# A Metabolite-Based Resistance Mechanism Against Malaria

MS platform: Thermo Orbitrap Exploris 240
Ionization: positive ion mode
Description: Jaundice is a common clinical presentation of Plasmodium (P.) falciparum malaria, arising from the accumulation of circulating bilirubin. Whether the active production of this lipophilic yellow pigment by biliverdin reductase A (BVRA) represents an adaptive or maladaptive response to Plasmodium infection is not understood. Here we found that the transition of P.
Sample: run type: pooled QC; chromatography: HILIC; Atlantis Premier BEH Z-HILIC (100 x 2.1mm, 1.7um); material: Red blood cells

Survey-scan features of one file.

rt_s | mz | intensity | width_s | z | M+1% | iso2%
503 | 343.0050 | 6.1e4 | 4 | - | - | -
504 | 747.7532 | 1.1e5 | 4 | - | - | -
504 | 745.7563 | 9.8e4 | 4 | - | - | -
504 | 754.7055 | 9.3e4 | 4 | - | - | -
504 | 750.7114 | 8.5e4 | 4 | - | - | -
504 | 744.7950 | 8.4e4 | 4 | - | - | -
505 | 138.9062 | 4.5e5 | 3 | - | - | -
505 | 256.8204 | 4.3e5 | 5 | - | - | -
505 | 254.8233 | 3.3e5 | 5 | - | - | -
505 | 140.9032 | 2.9e5 | 4 | - | - | -
505 | 372.7373 | 2.6e5 | 4 | - | - | -
505 | 258.8174 | 2.3e5 | 5 | - | - | -
505 | 370.7403 | 1.3e5 | 4 | - | - | -
505 | 105.0420 | 1.2e5 | 4 | - | - | -
505 | 760.6224 | 1.2e5 | 3 | - | - | -
505 | 757.6640 | 1.2e5 | 3 | - | - | -
505 | 767.5746 | 1.2e5 | 3 | - | - | -
505 | 759.6609 | 1.1e5 | 3 | - | - | -
505 | 765.5777 | 1.1e5 | 3 | - | - | -
505 | 96.9215 | 1.1e5 | 8 | - | - | -
505 | 762.6192 | 1.1e5 | 3 | - | - | -
505 | 755.6672 | 1.0e5 | 3 | - | - | -
505 | 764.6161 | 8.7e4 | 3 | - | - | -
506 | 312.7818 | 6.0e5 | 5 | - | - | -
506 | 322.8106 | 5.7e5 | 5 | - | - | -
506 | 432.6929 | 5.0e5 | 3 | - | - | -
506 | 430.6958 | 4.7e5 | 3 | - | - | -
506 | 326.8047 | 3.2e5 | 5 | - | - | -
506 | 382.7661 | 3.2e5 | 4 | - | - | -
506 | 440.7247 | 3.1e5 | 4 | - | - | -
506 | 104.0704 | 3.0e5 | 10 | - | - | -
506 | 200.8589 | 3.0e5 | 5 | - | - | -
506 | 490.6514 | 2.9e5 | 3 | - | - | -
506 | 434.6899 | 2.9e5 | 4 | - | - | -
506 | 488.6543 | 2.8e5 | 3 | - | - | -
506 | 374.7344 | 2.2e5 | 5 | - | - | -
506 | 428.6989 | 2.1e5 | 3 | - | - | -
506 | 318.7729 | 2.1e5 | 5 | - | - | -
506 | 492.6484 | 2.1e5 | 3 | - | - | -
506 | 384.7632 | 1.9e5 | 5 | - | - | -
506 | 380.7692 | 1.9e5 | 4 | - | - | -
506 | 508.7118 | 1.8e5 | 4 | - | - | -
506 | 500.6801 | 1.7e5 | 3 | - | - | -
506 | 80.9491 | 1.4e5 | 6 | - | - | -
506 | 782.4406 | 1.1e5 | 3 | - | - | -
507 | 390.7979 | 4.8e5 | 4 | - | - | -
507 | 138.9062 | 4.6e5 | 5 | - | - | -
507 | 528.7695 | 4.5e5 | 5 | - | - | -
507 | 460.7822 | 4.0e5 | 5 | - | - | -
507 | 526.7724 | 3.1e5 | 4 | - | - | -
507 | 458.7852 | 3.1e5 | 4 | - | - | -
507 | 336.8335 | 3.0e5 | 5 | - | - | -
507 | 450.7534 | 3.0e5 | 4 | - | - | -
507 | 462.7792 | 2.6e5 | 4 | - | - | -
507 | 518.7407 | 2.5e5 | 4 | - | - | -
507 | 264.8520 | 2.5e5 | 4 | - | - | -
507 | 394.7919 | 2.4e5 | 4 | - | - | -
507 | 194.1148 | 2.4e5 | 5 | - | - | -
507 | 266.8491 | 2.2e5 | 5 | - | - | -
507 | 452.7504 | 2.2e5 | 4 | - | - | -
507 | 520.7376 | 2.1e5 | 4 | - | - | -
507 | 448.7564 | 2.1e5 | 4 | - | - | -
507 | 210.8876 | 2.0e5 | 5 | - | - | -
507 | 121.9742 | 1.5e5 | 6 | - | - | -
507 | 516.7437 | 1.5e5 | 4 | - | - | -
507 | 305.1476 | 1.3e5 | 3 | - | - | -
507 | 656.7122 | 1.3e5 | 3 | - | - | -
507 | 510.7090 | 1.3e5 | 4 | - | - | -
507 | 299.1823 | 1.1e5 | 4 | - | - | -
507 | 129.1384 | 1.1e5 | 4 | - | - | -
507 | 443.3336 | 9.8e4 | 11 | - | - | -
507 | 399.3072 | 9.5e4 | 12 | - | - | -
507 | 268.8462 | 9.5e4 | 5 | - | - | -
507 | 341.2655 | 8.6e4 | 15 | - | - | -
507 | 123.9712 | 7.7e4 | 5 | - | - | -
507 | 82.0261 | 7.5e4 | 7 | - | - | -
507 | 385.2918 | 6.8e4 | 13 | - | - | -
507 | 720.7055 | 6.8e4 | 4 | - | - | -
508 | 536.8013 | 4.8e5 | 5 | - | - | -
508 | 538.7982 | 4.5e5 | 5 | - | - | -
508 | 604.7885 | 3.7e5 | 5 | - | - | -
508 | 674.7728 | 2.8e5 | 5 | - | - | -
508 | 596.7567 | 2.8e5 | 4 | - | - | -
508 | 150.9321 | 2.6e5 | 6 | - | - | -
508 | 404.8207 | 2.5e5 | 6 | - | - | -
508 | 594.7599 | 2.2e5 | 4 | - | - | -
508 | 664.7441 | 2.1e5 | 4 | - | - | -
508 | 740.7628 | 1.9e5 | 4 | - | - | -
508 | 530.7666 | 1.8e5 | 4 | - | - | -
508 | 472.8078 | 1.8e5 | 5 | - | - | -
508 | 352.2453 | 1.8e5 | 4 | - | - | -
508 | 346.8623 | 1.8e5 | 6 | - | - | -
508 | 732.7314 | 1.6e5 | 5 | - | - | -
508 | 662.7470 | 1.5e5 | 4 | - | - | -
508 | 278.8751 | 1.4e5 | 4 | - | - | -
508 | 730.7340 | 1.3e5 | 5 | - | - | -
508 | 540.7950 | 1.3e5 | 5 | - | - | -
508 | 722.7027 | 1.3e5 | 4 | - | - | -
508 | 666.7411 | 1.2e5 | 4 | - | - | -
508 | 800.7183 | 1.0e5 | 4 | - | - | -
508 | 598.7538 | 9.4e4 | 4 | - | - | -
508 | 166.0859 | 7.3e4 | 6 | - | - | -
508 | 355.2812 | 6.2e4 | 15 | - | - | -
509 | 682.8045 | 4.4e5 | 6 | 1 | 9 | 70
509 | 606.7855 | 3.4e5 | 5 | - | - | -
509 | 105.0421 | 3.2e5 | 8 | - | - | -
509 | 750.7916 | 3.1e5 | 6 | 1 | 18 | 64
509 | 672.7758 | 2.8e5 | 5 | - | - | -
509 | 414.8495 | 2.1e5 | 5 | - | - | -
509 | 742.7602 | 1.7e5 | 5 | - | - | -
509 | 810.7478 | 1.1e5 | 6 | - | - | -
509 | 550.8239 | 1.1e5 | 5 | - | - | -
509 | 608.7824 | 9.8e4 | 5 | - | - | -
509 | 135.0026 | 9.8e4 | 8 | - | - | -
509 | 808.7508 | 9.8e4 | 6 | - | - | -
509 | 65.0127 | 9.5e4 | 7 | - | - | -
509 | 676.7694 | 9.1e4 | 5 | - | - | -
509 | 888.7631 | 9.1e4 | 4 | - | - | -
509 | 878.7343 | 8.5e4 | 6 | - | - | -
509 | 798.7214 | 6.5e4 | 4 | - | - | -
509 | 744.7572 | 6.4e4 | 4 | - | - | -
510 | 482.8365 | 1.4e5 | 6 | - | - | -
510 | 820.7760 | 1.2e5 | 6 | - | - | -
510 | 886.7665 | 9.9e4 | 6 | - | - | -
510 | 389.2503 | 8.1e4 | 14 | - | - | -
510 | 618.8112 | 7.9e4 | 6 | - | - | -
510 | 473.3439 | 6.3e4 | 10 | - | - | -
511 | 760.8205 | 4.8e5 | 6 | - | - | -
511 | 91.9798 | 3.1e5 | 8 | - | - | -
511 | 828.8077 | 2.6e5 | 7 | 1 | 22 | 34
511 | 132.0029 | 1.9e5 | 8 | - | - | -
511 | 818.7792 | 1.7e5 | 7 | - | - | -
511 | 762.8174 | 1.4e5 | 6 | - | - | -
511 | 270.9773 | 6.7e4 | 7 | - | - | -
511 | 417.8787 | 6.6e4 | 14 | - | - | -
511 | 487.3597 | 6.1e4 | 8 | - | - | -
512 | 770.8492 | 5.1e5 | 6 | - | - | -
512 | 838.8364 | 2.6e5 | 6 | - | - | -
512 | 896.7946 | 1.2e5 | 7 | 1 | 40 | -
512 | 226.9627 | 7.1e4 | 6 | - | - | -
512 | 195.1224 | 6.4e4 | 6 | - | - | -
513 | 429.3178 | 7.5e4 | 13 | - | - | -
514 | 90.9749 | 1.7e5 | 3 | - | - | -
514 | 305.1565 | 1.7e5 | 15 | 1 | 20 | -
514 | 349.1827 | 7.8e4 | 13 | - | - | -
514 | 261.1304 | 5.1e5 | 18 | 1 | 12 | -
514 | 217.1042 | 4.4e5 | 19 | - | - | -
514 | 132.1016 | 4.3e5 | 26 | - | - | -
514 | 242.9250 | 2.4e5 | 21 | - | - | -
514 | 331.2085 | 9.4e4 | 19 | - | - | -
514 | 215.1249 | 8.1e4 | 14 | - | - | -
514 | 349.8913 | 6.6e4 | 17 | - | - | -
515 | 273.1668 | 1.0e5 | 16 | - | - | -
515 | 320.1322 | 6.5e4 | 7 | - | - | -
516 | 250.0407 | 3.1e5 | 7 | 1 | 8 | 32
516 | 173.0781 | 2.9e5 | 11 | - | - | -
516 | 139.0475 | 6.7e4 | 9 | - | - | -
517 | 144.1016 | 4.0e5 | 7 | 1 | 9 | -
517 | 446.8868 | 8.4e4 | 15 | - | - | -
518 | 113.1071 | 4.6e5 | 24 | - | - | -
518 | 378.8996 | 1.1e5 | 15 | - | - | -
518 | 514.8739 | 6.5e4 | 7 | - | - | -
519 | 194.1172 | 4.6e5 | 22 | - | - | -
519 | 241.1543 | 1.4e5 | 42 | 1 | 15 | -
519 | 310.9123 | 7.1e4 | 18 | - | - | -
520 | 231.1699 | 7.3e4 | 9 | - | - | -
522 | 305.1476 | 3.1e5 | 10 | 1 | 13 | 35
522 | 72.0806 | 3.1e5 | 22 | - | - | -
522 | 232.8962 | 9.4e4 | 15 | - | - | -
522 | 103.1227 | 6.6e4 | 23 | - | - | -
523 | 182.1648 | 1.8e5 | 19 | 1 | 13 | -
523 | 117.1384 | 1.4e5 | 62 | - | - | -
524 | 261.1440 | 3.8e5 | 7 | 1 | 12 | -
524 | 69.0446 | 7.8e4 | 23 | - | - | -
524 | 145.1697 | 7.6e4 | 60 | - | - | -
525 | 102.1275 | 2.5e5 | 20 | - | - | -
525 | 184.1804 | 2.4e5 | 16 | - | - | -
525 | 88.0755 | 2.4e5 | 30 | - | - | -
525 | 166.0859 | 7.5e4 | 33 | - | - | -
526 | 132.0652 | 4.7e5 | 3 | - | - | -
526 | 132.0764 | 3.2e5 | 3 | - | - | -
526 | 195.1225 | 2.4e5 | 19 | - | - | -
527 | 115.1227 | 5.2e5 | 19 | - | - | -
527 | 187.1073 | 1.5e5 | 8 | - | - | -
527 | 112.0948 | 1.1e5 | 63 | - | - | -
527 | 156.1492 | 1.1e5 | 58 | - | - | -
528 | 132.1014 | 3.9e5 | 17 | - | - | -
528 | 274.0852 | 2.6e5 | 11 | 1 | 12 | -
529 | 118.0860 | 4.6e5 | 17 | - | - | -
529 | 230.0954 | 4.2e5 | 8 | 1 | 13 | 5
529 | 130.1588 | 3.0e5 | 19 | - | - | -
529 | 171.1488 | 2.0e5 | 6 | - | - | -
529 | 90.0911 | 1.1e5 | 66 | - | - | -
530 | 283.0620 | 3.3e5 | 6 | 1 | 13 | -
530 | 267.0882 | 2.7e5 | 6 | 1 | 8 | -
530 | 88.0754 | 2.5e5 | 6 | 1 | 7 | -
530 | 184.0899 | 2.1e5 | 10 | - | - | -
531 | 133.0734 | 1.9e5 | 3 | - | - | -
531 | 176.0291 | 1.3e5 | 11 | - | - | -
531 | 278.1229 | 9.8e4 | 13 | - | - | -
